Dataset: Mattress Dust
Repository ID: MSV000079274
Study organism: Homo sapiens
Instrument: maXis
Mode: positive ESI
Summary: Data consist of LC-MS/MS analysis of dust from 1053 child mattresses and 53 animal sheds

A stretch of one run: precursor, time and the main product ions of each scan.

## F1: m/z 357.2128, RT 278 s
<pre>
m/z=287.1745 i=100
m/z=269.1645 i=65
m/z=241.1690 i=11
m/z=343.1672 i=10
m/z=202.1060 i=9
m/z=216.1211 i=9
m/z=158.0853 i=8
m/z=143.0919 i=8
m/z=297.1582 i=8
m/z=325.1528 i=7
m/z=171.0901 i=7
m/z=314.1840 i=6
m/z=145.0494 i=6
m/z=159.0646 i=5
</pre>

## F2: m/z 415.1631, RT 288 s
<pre>
m/z=245.0692 i=100
m/z=227.0582 i=86
m/z=263.0800 i=52
m/z=209.0477 i=26
m/z=153.0202 i=13
m/z=246.0710 i=11
m/z=415.1654 i=10
m/z=228.0606 i=8
m/z=171.0329 i=7
m/z=264.0865 i=5
</pre>

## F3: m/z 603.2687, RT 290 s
<pre>
m/z=415.1632 i=100
m/z=245.0695 i=70
m/z=263.0792 i=50
m/z=227.0585 i=44
m/z=416.1658 i=25
m/z=414.1793 i=14
m/z=246.0716 i=8
m/z=417.1653 i=7
m/z=433.1729 i=7
m/z=228.0618 i=6
m/z=264.0815 i=4
</pre>

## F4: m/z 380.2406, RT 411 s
<pre>
m/z=380.2390 i=100
m/z=305.2927 i=19
m/z=332.3069 i=15
m/z=323.2195 i=10
m/z=305.2073 i=10
m/z=378.3086 i=8
m/z=324.2228 i=5
m/z=306.2983 i=5
m/z=130.0509 i=4
</pre>

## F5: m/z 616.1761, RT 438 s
<pre>
m/z=616.1765 i=100
m/z=557.1633 i=45
m/z=558.1701 i=24
m/z=614.1744 i=8
m/z=498.1516 i=4
</pre>

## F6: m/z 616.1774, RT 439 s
<pre>
m/z=616.1771 i=100
m/z=557.1622 i=42
m/z=558.1671 i=17
m/z=614.1798 i=6
m/z=559.1724 i=6
m/z=498.1514 i=3
</pre>

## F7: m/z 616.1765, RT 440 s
<pre>
m/z=616.1758 i=100
m/z=557.1638 i=43
m/z=558.1668 i=19
m/z=614.1793 i=8
m/z=559.1662 i=5
m/z=498.1490 i=4
m/z=555.1703 i=3
</pre>

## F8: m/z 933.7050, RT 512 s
<pre>
m/z=337.2048 i=100
m/z=355.2155 i=77
m/z=635.4542 i=66
m/z=319.1937 i=44
m/z=617.4447 i=44
m/z=339.1901 i=40
m/z=373.2262 i=30
m/z=636.4583 i=27
m/z=356.2189 i=22
m/z=338.2086 i=21
m/z=618.4475 i=16
m/z=599.4344 i=14
m/z=340.1927 i=10
m/z=369.1959 i=10
m/z=600.4377 i=9
m/z=631.4162 i=7
m/z=320.1989 i=7
m/z=637.4663 i=6
m/z=374.2273 i=5
m/z=351.1844 i=5
m/z=378.2235 i=5
m/z=343.2248 i=5
m/z=619.4478 i=4
m/z=614.4259 i=4
m/z=632.4210 i=4
</pre>

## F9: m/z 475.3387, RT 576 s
<pre>
m/z=457.3275 i=100
m/z=458.3305 i=34
m/z=475.3383 i=34
m/z=459.3348 i=13
m/z=473.3185 i=9
</pre>

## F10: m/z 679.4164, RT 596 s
<pre>
m/z=679.4170 i=100
m/z=325.2109 i=5
</pre>

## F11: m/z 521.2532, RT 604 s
<pre>
m/z=521.2542 i=100
m/z=462.2412 i=7
m/z=493.2600 i=5
</pre>

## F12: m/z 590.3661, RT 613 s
<pre>
m/z=533.2534 i=100
m/z=534.2592 i=28
m/z=590.3645 i=27
m/z=461.2312 i=16
m/z=530.3447 i=14
m/z=565.2798 i=12
m/z=447.2220 i=12
m/z=505.2266 i=12
m/z=460.2266 i=11
m/z=492.2507 i=11
m/z=216.1384 i=11
</pre>

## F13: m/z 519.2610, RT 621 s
<pre>
m/z=519.2607 i=100
m/z=479.3087 i=4
m/z=239.1256 i=4
</pre>

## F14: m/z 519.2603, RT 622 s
<pre>
m/z=519.2614 i=100
m/z=363.1683 i=6
m/z=307.1010 i=4
</pre>
